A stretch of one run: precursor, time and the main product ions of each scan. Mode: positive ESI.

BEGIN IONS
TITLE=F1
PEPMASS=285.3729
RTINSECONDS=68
283.1195 47
265.1373 62
244.2371 55
243.9698 87
202.2080 68
200.8521 78
193.9913 75
190.1060 57
187.1681 63
183.0100 37
177.9684 52
146.9694 57
131.0417 32
129.0832 100
END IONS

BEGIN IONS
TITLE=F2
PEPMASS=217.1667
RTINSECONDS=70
215.1706 72
215.0510 86
200.9847 32
200.1900 36
199.9536 70
198.9419 40
183.0640 100
172.9867 60
168.0474 84
104.8983 44
END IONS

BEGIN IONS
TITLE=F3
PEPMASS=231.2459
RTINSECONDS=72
229.1186 85
229.0837 33
211.1059 99
211.0054 38
208.9726 41
190.9623 35
189.9772 30
186.0049 39
184.1127 38
184.0912 37
183.1132 100
180.0157 38
178.0110 37
171.0790 36
167.0712 32
156.9616 38
146.0399 50
145.9605 34
144.9526 50
138.0883 36
132.0985 35
128.9477 37
119.0843 38
118.0850 23
117.9340 31
116.0722 36
113.9617 48
110.0344 38
END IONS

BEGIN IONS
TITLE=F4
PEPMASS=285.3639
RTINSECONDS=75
283.2605 79
267.1437 71
259.9884 68
250.9973 64
248.2277 14
247.2693 80
247.2318 61
242.9547 30
240.2361 66
223.0880 71
213.8651 55
212.0096 63
209.1107 91
202.9587 50
193.9976 100
173.1517 57
133.0034 71
121.1254 68
117.0863 73
110.1471 38
103.0681 61
END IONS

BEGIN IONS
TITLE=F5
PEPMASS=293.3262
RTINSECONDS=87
291.0902 60
282.1566 46
273.2206 34
255.1568 54
250.9155 46
245.0404 52
239.1979 29
238.0146 39
232.9580 38
230.9428 26
230.0063 49
191.9737 36
164.9178 48
160.1274 100
101.0759 55
END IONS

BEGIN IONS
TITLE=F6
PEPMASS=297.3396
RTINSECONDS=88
295.2364 42
295.1853 38
258.0287 18
257.2407 36
255.2650 25
255.2300 47
250.2194 34
245.2242 42
240.2424 47
239.2327 100
238.9765 34
237.0394 24
236.9965 31
235.0981 35
216.9814 43
184.1453 34
174.9132 36
142.8854 39
109.9030 43
END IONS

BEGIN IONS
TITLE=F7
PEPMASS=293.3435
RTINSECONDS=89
291.2532 7
291.2260 18
291.1955 10
277.1884 16
276.7083 31
274.8545 15
273.9810 16
273.2141 19
269.3076 9
246.0631 28
236.0478 8
232.1721 18
220.9428 16
217.9056 35
197.0493 21
185.9290 17
172.9084 16
160.1314 100
142.1419 17
142.1229 46
137.0777 22
136.0731 16
127.0948 28
101.0779 21
92.0294 12
90.0529 8
END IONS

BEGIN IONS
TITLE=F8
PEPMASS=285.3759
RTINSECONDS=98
283.1463 85
283.1128 62
282.9053 91
276.8435 62
272.1589 45
265.2863 71
264.9655 82
253.9469 53
250.9465 18
248.2399 49
241.0723 71
241.0383 100
239.0231 76
226.9981 53
226.9411 69
226.1714 62
223.2036 49
219.0110 82
200.9845 62
193.9912 89
160.9451 31
153.9569 58
133.0813 53
121.1055 76
END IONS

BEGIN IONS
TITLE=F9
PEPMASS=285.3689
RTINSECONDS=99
269.1082 78
266.2790 85
265.2475 80
257.2395 96
248.9773 76
245.0058 60
244.9373 51
233.2008 85
215.1968 60
211.9428 96
201.1822 60
195.1265 71
193.9941 80
193.0115 60
187.1681 100
185.1482 82
181.1600 76
165.9823 58
164.9202 69
159.1303 78
144.8662 87
131.1031 75
97.0653 87
88.1258 71
END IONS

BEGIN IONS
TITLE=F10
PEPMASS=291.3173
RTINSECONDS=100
289.1140 30
274.2178 21
273.2154 55
216.0003 20
214.9312 39
212.9870 25
202.0326 38
197.9523 35
194.8514 25
186.9232 26
168.9177 28
161.1498 14
161.1321 32
160.1301 100
158.1228 41
151.0427 47
142.9328 27
133.1204 5
END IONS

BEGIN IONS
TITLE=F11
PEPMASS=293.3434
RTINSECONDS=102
278.1116 8
277.0126 8
273.2178 20
273.0395 10
270.9786 7
255.2583 7
252.9903 14
245.0837 9
240.0694 10
235.0947 9
233.0732 9
232.0991 8
207.0697 9
203.0152 9
162.1365 9
161.1333 21
161.0587 11
160.8140 8
160.1313 100
147.1142 8
146.1071 10
144.0961 7
142.1251 20
136.0777 8
131.0303 12
123.0381 9
120.0764 11
100.0740 10
END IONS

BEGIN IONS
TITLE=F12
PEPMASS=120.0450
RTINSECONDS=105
118.0832 91
105.0044 76
102.0545 100
END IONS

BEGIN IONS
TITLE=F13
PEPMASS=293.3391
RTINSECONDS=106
291.1886 22
291.0869 92
276.1590 18
274.0764 21
273.2126 36
273.1449 18
273.0101 20
263.0518 20
248.9870 23
246.9471 24
233.9582 19
233.0916 17
207.0613 17
195.0405 21
189.0404 18
181.0825 26
173.1334 16
170.1459 18
166.0850 22
164.0679 19
161.1373 17
160.1311 100
158.1154 16
154.8943 23
142.1182 36
139.0355 21
130.0550 19
102.0505 20
END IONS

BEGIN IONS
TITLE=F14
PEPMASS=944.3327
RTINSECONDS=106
921.6639 41
857.9034 100
853.1019 51
793.8639 66
773.7260 63
747.9634 24
716.8557 41
665.5192 15
585.3672 24
583.0155 73
576.9631 51
542.0068 71
411.0846 15
368.7440 15
353.8018 85
319.2170 90
300.0976 76
264.8719 73
187.0539 100
END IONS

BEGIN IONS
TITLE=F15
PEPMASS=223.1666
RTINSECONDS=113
223.1653 20
221.1101 57
209.0964 37
191.9709 38
191.8826 23
191.8358 43
183.1367 49
182.9825 61
182.9494 34
182.1176 57
180.8871 22
176.9996 42
167.8643 37
167.0301 38
164.9612 55
163.0322 53
141.9521 34
134.9936 32
130.9962 100
112.9613 60
110.9443 31
104.8576 37
75.0634 16
END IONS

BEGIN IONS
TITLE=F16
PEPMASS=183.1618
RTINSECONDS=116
180.9568 29
166.0928 66
165.0839 46
159.9674 26
154.9909 36
141.9561 100
134.9243 33
123.9293 43
123.1398 36
115.9587 35
109.8800 36
109.0992 26
106.1330 37
105.0717 28
97.9643 38
97.0634 39
95.9648 31
END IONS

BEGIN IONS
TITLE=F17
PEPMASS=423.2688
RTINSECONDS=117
382.2155 7
381.4301 11
374.9794 19
361.9804 17
357.2010 13
357.0506 23
337.1708 15
334.0905 25
331.0533 18
313.0893 8
292.0926 14
291.1276 26
291.0840 100
289.0230 16
273.0694 15
265.1376 16
227.1933 21
225.1077 12
224.0878 21
223.0937 49
221.0776 11
196.9879 14
169.0524 19
124.0445 19
END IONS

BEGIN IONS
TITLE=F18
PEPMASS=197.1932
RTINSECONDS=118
195.1188 58
195.1076 47
195.0966 50
190.8338 75
181.1253 100
178.1995 49
177.9499 58
177.0856 57
177.0009 57
154.9586 47
154.0682 57
153.0449 57
152.9760 47
151.0941 40
139.9476 56
135.0005 33
124.9681 53
110.0072 68
END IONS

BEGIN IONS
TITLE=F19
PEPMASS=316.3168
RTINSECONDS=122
301.1778 100
257.1313 58
229.0147 76
228.1062 24
228.0581 80
225.1108 51
173.1257 36
164.9205 64
131.0009 82
END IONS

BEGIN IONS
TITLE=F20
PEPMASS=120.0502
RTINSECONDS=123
118.0825 100
118.0638 45
105.0677 56
END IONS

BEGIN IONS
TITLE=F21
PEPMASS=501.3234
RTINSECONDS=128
491.7130 45
455.1524 39
416.2649 33
413.2620 74
410.9918 94
408.8647 65
381.2435 65
378.0643 88
373.4281 78
369.1071 45
343.1084 100
326.0542 80
324.1455 71
317.0804 59
272.1035 98
241.0850 92
206.0232 86
199.0150 78
157.0364 24
137.0581 98
END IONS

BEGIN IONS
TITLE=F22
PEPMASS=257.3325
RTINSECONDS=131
241.1005 47
237.2202 65
225.1316 70
223.0376 75
221.2315 65
217.0136 60
211.0518 67
200.1761 82
194.9712 48
191.0237 68
185.0754 65
185.0564 65
183.0722 62
171.9964 67
166.0544 70
163.1644 75
157.0789 53
136.9147 100
133.0517 75
107.9839 75
END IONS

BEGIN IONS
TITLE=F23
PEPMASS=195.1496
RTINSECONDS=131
177.0090 100
172.9843 47
141.8621 39
138.0673 60
136.9660 54
134.8804 69
134.0866 47
123.0515 22
END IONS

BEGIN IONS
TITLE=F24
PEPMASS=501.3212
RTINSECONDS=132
444.3709 34
437.0899 48
429.0855 100
412.9427 54
411.0848 40
403.2154 60
403.1235 72
393.1857 30
383.1576 61
370.1134 37
369.1129 58
368.8436 30
366.0820 48
346.9896 49
314.1147 52
298.1017 18
297.0240 21
293.2364 28
290.0049 9
271.9821 78
271.2508 39
239.0164 46
183.0991 82
181.0585 70
167.0816 57
154.0461 45
END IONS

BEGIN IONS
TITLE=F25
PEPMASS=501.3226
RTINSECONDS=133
499.6559 85
475.1235 71
458.0350 85
442.1084 76
438.8051 78
432.8566 82
417.0892 67
412.9747 80
410.9070 76
408.4944 84
395.0103 82
390.9711 78
369.1070 69
352.9937 78
351.9216 78
350.2215 96
343.1267 95
342.0403 69
336.2432 80
307.2857 100
303.1212 75
296.7769 76
283.1568 98
265.1925 87
257.1503 73
234.0342 91
150.0589 87
110.0406 78
END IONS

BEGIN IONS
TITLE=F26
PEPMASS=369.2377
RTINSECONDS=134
367.1675 49
364.9822 9
364.8796 46
353.1545 42
341.1282 37
339.2235 54
334.1266 49
303.9706 100
303.1420 63
277.0888 68
267.9182 25
259.0523 37
233.0429 68
227.1392 62
218.8346 52
189.9936 51
136.9635 62
94.0465 66
END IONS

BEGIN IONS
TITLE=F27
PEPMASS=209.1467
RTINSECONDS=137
207.0556 91
194.0553 100
193.9970 57
176.0466 76
175.0921 80
166.1210 41
142.9781 63
127.0724 85
115.0305 93
109.0971 96
107.0430 80
101.0199 67
END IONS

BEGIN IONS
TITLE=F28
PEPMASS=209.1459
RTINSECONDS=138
194.0525 61
192.8818 89
169.1274 100
END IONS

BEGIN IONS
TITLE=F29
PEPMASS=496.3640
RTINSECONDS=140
430.0917 37
401.1721 37
387.1681 39
347.1273 45
334.1559 37
317.1124 100
311.1102 39
299.1164 37
282.1064 39
281.1090 43
259.0749 38
228.0910 37
227.0911 49
209.0760 65
203.0636 39
194.1745 43
194.0581 39
185.0537 44
182.0612 43
167.0657 39
153.0543 40
148.1685 39
137.0614 47
133.0545 54
125.0572 43
95.0450 36
83.0148 41
80.0360 39
END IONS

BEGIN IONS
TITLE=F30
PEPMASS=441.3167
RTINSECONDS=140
441.3183 69
439.3349 69
403.2033 53
394.1647 69
381.1387 80
373.8589 56
370.1784 44
353.1024 59
345.1273 73
336.0026 58
333.0874 64
313.8820 73
313.0822 71
303.0867 47
283.7766 61
281.0980 71
271.9788 61
271.0509 81
243.1005 81
225.1913 100
219.0408 61
189.0487 76
185.0889 69
181.0826 63
178.0349 98
152.1944 59
144.8233 90
105.0676 69
END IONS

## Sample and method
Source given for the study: Homo sapiens
Acquired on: maXis
Study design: Skin swabs from many body sites of two healthy volunteers were analysed by LC-MS/MS to map the molecular composition of the skin surface in 3D. Beauty products used by the subjects and blanks are also included.
Data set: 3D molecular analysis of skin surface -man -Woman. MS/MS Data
